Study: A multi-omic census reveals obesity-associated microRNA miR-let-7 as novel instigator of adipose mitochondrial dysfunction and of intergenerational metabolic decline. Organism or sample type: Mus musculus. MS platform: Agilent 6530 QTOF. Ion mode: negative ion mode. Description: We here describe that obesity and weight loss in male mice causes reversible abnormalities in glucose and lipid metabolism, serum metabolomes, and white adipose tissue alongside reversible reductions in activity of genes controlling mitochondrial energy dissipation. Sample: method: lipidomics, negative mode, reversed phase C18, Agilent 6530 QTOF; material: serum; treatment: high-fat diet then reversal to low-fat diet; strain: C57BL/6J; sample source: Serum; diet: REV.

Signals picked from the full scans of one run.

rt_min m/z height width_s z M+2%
6.75 788.559 1.3e3 9 1 -
6.76 886.689 2.5e3 7 1 -
6.76 940.670 2.3e3 8 1 -
6.76 968.700 1.9e3 7 - -
6.76 916.701 1.4e3 6 1 -
6.77 862.653 2.2e3 10 - -
6.77 864.644 1.4e3 9 - -
6.77 311.168 1.3e3 24 - -
6.77 238.996 1.1e3 4 - -
6.77 889.671 1.1e3 17 - -
6.77 248.959 3.0e3 60 - -
6.77 282.252 1.5e3 5 - -
6.77 321.002 1.4e3 28 - -
6.78 671.599 1.4e3 7 - -
6.78 969.702 1.3e3 6 - -
6.78 219.003 1.3e3 5 - -
6.79 728.559 3.1e3 8 - -
6.79 610.575 1.8e3 8 1 -
6.79 233.028 1.8e3 11 - -
6.79 724.568 1.3e3 10 1 -
6.79 269.246 1.3e3 6 - -
6.80 790.574 1.2e3 11 1 -
6.80 868.631 1.2e3 3 1 -
6.81 824.661 3.4e3 10 1 -
6.81 670.596 2.7e3 8 - -
6.81 223.140 1.9e3 15 - -
6.81 454.117 1.2e3 18 - -
6.81 640.582 1.1e3 13 - -
6.82 666.602 2.1e3 10 1 -
6.82 195.085 1.4e3 7 - -
6.82 294.178 1.3e3 22 - -
6.83 421.155 2.6e3 59 - -
6.83 812.582 1.4e3 10 - -
6.83 138.019 1.3e3 31 - -
6.83 241.214 1.2e3 3 - -
6.84 409.308 1.4e3 92 - -
6.84 482.150 1.3e3 40 - -
6.84 197.961 1.3e3 13 - -
6.84 983.012 1.3e3 38 - -
6.85 174.001 1.6e3 34 - -
6.85 233.030 1.5e3 4 - -
6.85 766.570 1.2e3 7 - -
6.86 638.572 1.8e3 8 - -
6.86 695.533 3.4e3 10 - -
6.86 396.391 2.3e3 12 - -
6.86 477.390 1.3e3 13 - -
6.87 876.658 1.9e3 17 - -
6.87 203.027 1.5e3 16 - -
6.87 449.005 1.1e3 5 - -
6.88 956.657 2.0e3 6 1 -
6.88 225.012 1.5e3 6 - -
6.88 219.004 1.4e3 7 - -
6.88 297.083 1.2e3 6 - -
6.88 861.667 1.2e3 3 - -
6.88 475.211 1.1e3 9 - -
6.89 623.571 1.9e3 8 - -
6.89 195.082 1.3e3 5 - -
6.89 423.136 1.2e3 10 - -
6.90 696.607 1.9e3 11 1 -
6.90 401.135 1.3e3 47 - -
6.90 233.028 1.3e3 13 - -
6.90 269.243 1.2e3 5 - -
6.91 160.059 1.4e3 33 - -
6.91 253.030 1.3e3 8 - -
6.91 448.997 1.2e3 2 - -
6.91 397.224 1.1e3 10 - -
6.91 956.666 1.7e3 7 - -
6.91 751.577 1.1e3 5 - -
6.92 101.000 1.9e3 23 - -
6.93 580.394 2.6e3 20 1 -
6.93 227.199 1.5e3 46 - -
6.93 636.591 1.3e3 7 1 -
6.95 417.035 1.2e3 62 - -
6.96 340.123 1.3e3 8 - -
6.96 664.587 2.2e3 8 1 -
6.96 906.667 1.5e3 11 - -
6.97 253.032 1.4e3 8 - -
6.98 941.688 2.7e3 9 - -
6.98 858.661 2.1e3 8 - -
6.98 946.651 1.7e3 5 1 -
6.98 241.215 1.4e3 60 - -
6.98 219.007 1.2e3 2 - -
6.98 1566.310 1.1e3 4 1 -
6.99 1173.760 2.8e3 7 1 -
6.99 946.659 1.5e3 8 1 -
6.99 234.975 1.3e3 28 - -
6.99 784.993 1.3e3 4 - -
6.99 957.693 1.2e3 4 1 -
6.99 179.057 1.1e3 12 - -
7.00 850.647 1.4e3 11 - -
7.00 1023.695 1.2e3 9 - -
7.01 900.658 2.8e3 4 1 -
7.01 910.659 2.8e3 8 1 -
7.01 841.635 2.3e3 7 - -
7.01 1006.677 1.7e3 8 - -
7.01 940.650 1.7e3 11 - -
7.01 844.917 1.2e3 3 - -
7.01 896.972 1.2e3 6 - -
7.01 181.065 1.1e3 4 - -
7.02 221.000 1.5e3 28 - -
7.03 882.661 1.6e3 14 - -
7.04 901.673 1.4e3 5 - -
7.04 225.012 1.3e3 9 - -
7.05 966.653 1.1e3 8 - -
7.05 403.004 1.1e3 38 - -
7.06 867.650 1.7e3 9 - -
7.06 884.668 1.5e3 8 - -
7.06 983.009 1.2e3 13 - -
7.06 1032.693 1.2e3 9 - -
7.06 883.665 1.1e3 14 - -
7.07 884.578 2.2e3 6 1 -
7.07 155.000 2.1e3 15 - -
7.07 754.575 1.9e3 8 1 -
7.07 972.674 1.1e3 10 - -
7.08 721.543 2.9e3 7 - -
7.08 283.031 1.9e3 17 - -
7.08 725.538 1.7e3 7 - -
7.08 269.244 1.1e3 4 - -
7.10 812.663 2.5e3 8 1 -
7.10 702.582 1.4e3 7 - -
7.10 860.579 2.1e3 7 1 -
7.10 701.530 1.6e3 7 - -
7.10 269.092 1.2e3 3 - -
7.11 282.252 1.6e3 5 - -
7.11 722.542 1.4e3 6 - -
7.11 195.085 1.3e3 9 - -
7.11 745.546 1.1e3 5 - -
7.12 757.590 2.1e3 8 1 -
7.12 217.121 2.1e3 3 - -
7.12 121.030 1.8e3 89 - -
7.12 838.592 1.4e3 8 - -
7.12 321.004 1.3e3 2 - -
7.12 653.492 1.3e3 6 - -
7.12 908.673 1.1e3 13 - -
7.13 202.032 1.2e3 6 - -
7.13 444.979 1.1e3 5 - -
7.14 269.246 1.1e3 3 - -
7.15 716.594 1.4e3 10 1 58
7.15 409.401 1.3e3 18 - -
7.15 613.002 1.2e3 38 - -
7.15 681.619 2.7e3 8 - -
7.15 886.591 2.5e3 10 1 -
7.15 684.611 1.5e3 10 - -
7.15 288.016 1.4e3 9 - -
7.15 441.252 1.2e3 14 - -
7.15 1026.596 1.2e3 10 - -
7.16 886.598 2.4e3 9 1 -
7.16 282.250 1.6e3 37 - -
7.17 862.595 2.9e3 9 1 -
7.17 309.174 2.7e3 123 - -
7.17 880.664 1.6e3 6 1 -
7.17 311.167 1.5e3 39 - -
7.17 944.608 1.3e3 7 1 -
7.17 624.589 1.1e3 8 - -
7.18 415.304 1.4e3 101 - -
7.18 223.181 1.1e3 3 - -
7.19 706.560 2.6e3 7 - -
7.19 353.203 1.9e3 57 - -
7.19 794.616 1.8e3 10 - -
7.20 682.606 2.0e3 4 - -
7.20 983.011 1.2e3 12 - -
7.20 375.172 1.2e3 2 - -
7.20 403.119 1.1e3 20 - -
7.20 592.566 2.5e3 8 1 -
7.20 376.100 2.0e3 109 - -
7.20 447.031 1.4e3 70 - -
7.20 886.684 1.2e3 4 - -
7.21 101.000 1.9e3 14 - -
7.21 1197.757 1.5e3 11 1 -
7.21 397.224 1.2e3 14 - -
7.21 707.562 1.2e3 7 - -
7.22 179.056 1.8e3 18 - -
7.22 423.144 1.5e3 29 - -
7.22 277.185 1.4e3 5 - -
7.22 690.597 1.1e3 8 1 -
7.22 365.030 1.1e3 18 - -
7.24 711.630 1.2e3 9 - -
7.25 572.429 1.4e3 8 - -
7.25 347.148 1.1e3 8 - -
7.25 367.353 1.1e3 4 - -
7.25 320.997 1.4e3 3 - -
7.25 700.590 1.3e3 8 - -
7.25 280.980 1.2e3 4 - -
7.26 219.004 1.6e3 16 - -
7.26 847.657 1.2e3 3 - -
7.27 248.960 3.3e3 46 - -
7.27 806.606 3.2e3 8 1 -
7.27 341.110 2.3e3 47 1 -
7.27 710.626 1.8e3 11 - -
7.27 1647.990 1.7e3 37 1 -
7.28 113.988 2.0e3 105 - -
7.28 375.176 1.3e3 5 - -
7.29 657.560 2.2e3 16 - -
7.29 154.999 2.0e3 11 - -
7.29 464.017 1.1e3 3 - -
7.30 733.579 3.3e3 13 1 -
7.30 203.027 1.4e3 6 - -
7.30 362.979 1.2e3 6 - -
7.30 849.660 1.1e3 9 - -
7.31 708.609 3.0e3 19 - -
7.31 1037.713 2.6e3 9 1 28
7.31 664.589 1.8e3 12 - -
7.31 283.037 1.6e3 4 - -
7.32 297.082 1.3e3 56 - -
7.32 918.714 1.2e3 9 - -
7.32 171.095 1.1e3 5 - -
7.33 697.544 2.9e3 7 1 -
7.33 288.016 1.6e3 3 - -
7.33 1119.713 1.5e3 10 1 -
7.33 876.701 1.4e3 10 - -
7.33 269.243 1.2e3 14 - -
7.34 709.613 1.6e3 10 - -
7.34 878.668 1.5e3 9 1 -
7.34 511.348 1.2e3 49 - -
7.34 665.591 1.2e3 8 - -
7.35 886.697 3.0e3 10 1 60
7.35 864.663 1.7e3 9 1 48
7.35 916.706 1.8e3 10 1 -
7.35 337.227 1.6e3 20 - -
7.35 181.066 1.4e3 6 - -
7.35 970.716 1.3e3 6 1 -
7.36 374.992 2.5e3 46 - -
7.36 138.019 1.6e3 46 - -
7.36 482.147 1.3e3 26 - -
7.37 942.688 1.6e3 10 1 -
7.37 195.082 1.3e3 5 - -
7.38 276.991 2.6e3 94 - -
7.39 217.121 2.4e3 4 - -
7.39 375.177 1.3e3 19 - -
7.39 957.684 1.2e3 2 - -
7.39 100.999 2.1e3 5 - -
7.39 358.996 1.8e3 54 - -
7.39 118.969 1.2e3 9 - -
7.40 174.002 1.5e3 16 - -
7.41 269.087 1.8e3 47 - -
7.41 174.000 1.7e3 28 - -
7.41 280.978 1.3e3 43 - -
7.41 783.630 1.3e3 11 - -
7.41 818.606 1.1e3 13 - -
7.42 113.070 2.7e3 64 - -
7.42 221.001 1.3e3 7 - -
7.44 159.076 1.3e3 5 - -
7.44 737.595 1.2e3 10 - -
7.45 423.139 1.3e3 10 - -
7.45 664.597 1.2e3 4 - -
7.47 709.607 1.3e3 11 - -
7.47 640.611 1.2e3 7 - -
7.48 695.635 1.9e3 9 - -
7.48 203.026 1.5e3 15 - -
7.48 233.028 1.4e3 44 - -
7.48 225.014 1.4e3 14 - -
7.49 283.034 2.0e3 13 - -
7.49 101.003 1.8e3 6 - -
7.49 382.013 1.3e3 7 1 -
7.49 197.962 1.3e3 36 - -
7.49 730.611 1.2e3 12 - -
7.49 171.094 1.2e3 5 - -
7.50 722.562 1.2e3 4 - -
7.51 734.623 1.7e3 7 - -
7.51 202.032 1.2e3 14 - -
7.52 449.000 1.4e3 38 - -
7.52 225.020 1.3e3 3 - -
7.52 552.035 1.2e3 19 - -
7.53 728.631 2.0e3 12 1 -
7.53 179.055 1.7e3 23 - -
7.53 690.604 1.3e3 4 1 -
7.53 504.997 1.2e3 30 - -
7.54 217.121 2.6e3 5 - -
7.55 353.202 1.9e3 68 - -
7.55 221.000 1.4e3 3 - -
7.55 155.025 1.3e3 5 - -
7.56 606.582 2.2e3 7 1 -
7.56 645.588 1.8e3 2 - -
7.56 754.652 1.8e3 6 - -
7.56 337.224 1.2e3 3 - -
7.56 417.033 1.2e3 11 - -
7.57 307.024 1.1e3 13 - -
7.58 720.575 1.9e3 8 1 -
7.58 269.089 1.3e3 3 - -
7.59 654.584 1.5e3 3 - -
7.59 98.940 1.4e3 35 - -
7.59 784.657 1.4e3 3 1 -
7.59 651.602 1.1e3 8 - -
7.59 130.943 1.3e3 60 - -
7.59 755.654 1.2e3 8 - -
7.60 669.585 3.2e3 8 - -
7.60 824.609 1.5e3 7 1 -
7.60 397.224 1.4e3 42 - -
7.61 225.017 1.5e3 27 - -
7.61 448.997 1.4e3 6 - -
7.61 423.135 1.3e3 4 - -
7.62 423.418 1.9e3 9 - -
7.62 696.615 1.9e3 9 - -
7.63 670.579 2.3e3 11 - -
7.63 155.001 2.0e3 5 - -
7.63 632.597 1.9e3 9 - -
7.63 203.098 1.2e3 6 - -
7.63 546.018 1.1e3 34 - -
7.63 634.034 1.1e3 9 - -
7.64 155.004 2.4e3 7 - -
7.64 421.155 2.1e3 14 - -
7.64 288.018 1.3e3 4 - -
7.64 234.974 1.2e3 11 - -
7.65 930.727 3.4e3 7 1 35
7.65 695.600 2.9e3 10 - -
7.65 746.591 2.5e3 8 1 -
7.65 279.232 2.3e3 3 - -
7.65 808.628 1.9e3 10 1 -
7.65 253.031 1.5e3 36 - -
7.65 722.624 1.4e3 6 - -
7.65 195.083 1.3e3 19 - -
7.65 871.016 1.3e3 5 - -
7.66 928.680 1.1e3 8 - -
7.67 869.664 1.5e3 9 - -
7.67 181.068 1.2e3 15 - -
7.68 856.687 2.7e3 8 1 -
7.68 892.684 2.7e3 7 1 -
7.68 871.942 1.3e3 4 - -
7.68 423.142 1.1e3 3 - -
7.68 931.732 1.9e3 6 - -
7.69 531.000 1.3e3 27 - -
7.69 202.029 1.3e3 6 - -
7.71 101.002 2.0e3 16 - -
7.72 197.048 2.2e3 41 - -
7.72 220.997 1.8e3 39 - -
7.73 375.175 1.3e3 11 - -
7.73 217.121 2.5e3 6 - -
7.73 340.124 1.5e3 49 - -
7.73 234.977 1.1e3 6 - -
7.74 499.171 1.3e3 21 - -
7.75 960.742 3.0e3 7 1 -
7.75 746.612 1.7e3 7 - -
7.75 203.025 1.4e3 13 - -
7.75 202.032 1.3e3 2 - -
7.76 197.961 1.3e3 20 - -
7.76 423.142 1.2e3 10 - -
7.76 150.999 1.1e3 6 - -
7.78 796.632 1.6e3 10 1 -
7.78 822.643 1.4e3 10 1 -
7.78 365.029 1.4e3 27 - -
7.78 695.607 1.2e3 5 - -
7.78 223.139 2.2e3 11 - -
7.79 744.628 1.8e3 10 - -
7.79 745.630 1.6e3 9 - -
7.79 808.623 1.2e3 4 1 -
7.80 715.622 2.2e3 7 - -
7.80 718.611 1.9e3 10 1 -
7.80 269.244 1.3e3 21 - -
7.80 440.996 1.2e3 8 - -
7.81 155.003 2.4e3 6 - -
7.81 489.284 1.8e3 6 - -
7.81 269.089 1.7e3 6 - -
7.81 227.198 1.4e3 3 - -
7.82 766.617 2.8e3 8 1 -
7.82 668.606 2.8e3 8 - -
7.82 234.974 1.3e3 9 - -
7.82 650.607 1.1e3 10 - -
7.83 1010.757 2.9e3 8 - -
7.83 269.246 1.3e3 12 - -
7.83 203.028 1.3e3 5 - -
7.83 146.968 1.2e3 4 - -
7.83 277.182 2.0e3 51 - -
7.83 337.229 1.8e3 53 - -
7.83 716.616 1.4e3 11 - -
7.83 134.045 1.3e3 126 - -
7.84 689.606 1.8e3 7 - -
7.84 808.628 1.4e3 4 - -
7.84 447.028 1.1e3 7 - -
7.85 986.757 3.2e3 10 1 -
7.85 1011.760 2.0e3 8 - -
7.85 282.250 1.7e3 44 - -
7.85 742.645 1.6e3 12 1 -
7.85 367.356 1.1e3 50 - -
7.86 253.030 1.3e3 12 - -
7.86 474.400 1.1e3 10 - -
7.86 678.624 1.1e3 7 - -
7.87 305.213 2.9e3 63 - -
7.87 738.655 2.5e3 13 - -
7.87 227.200 1.4e3 33 - -
7.87 130.943 1.2e3 8 - -
7.88 311.167 1.4e3 20 - -
7.89 277.185 1.5e3 5 - -
7.89 739.660 1.4e3 11 - -
7.91 219.005 1.6e3 37 - -
7.91 202.033 1.2e3 8 - -
7.92 217.120 2.6e3 5 - -
7.92 154.999 1.8e3 9 - -
7.92 684.974 1.2e3 32 - -
7.93 352.212 1.4e3 40 - -
7.93 234.977 1.2e3 7 - -
7.95 321.000 1.6e3 21 - -
7.95 297.084 1.2e3 3 - -
7.96 768.652 1.3e3 19 1 -
7.97 101.000 1.9e3 16 - -
7.97 710.021 1.2e3 31 - -
7.98 448.999 1.7e3 26 - -
8.00 440.998 1.5e3 17 - -
8.00 366.989 1.3e3 6 - -
8.00 824.696 1.1e3 14 - -
8.01 155.005 2.4e3 6 - -
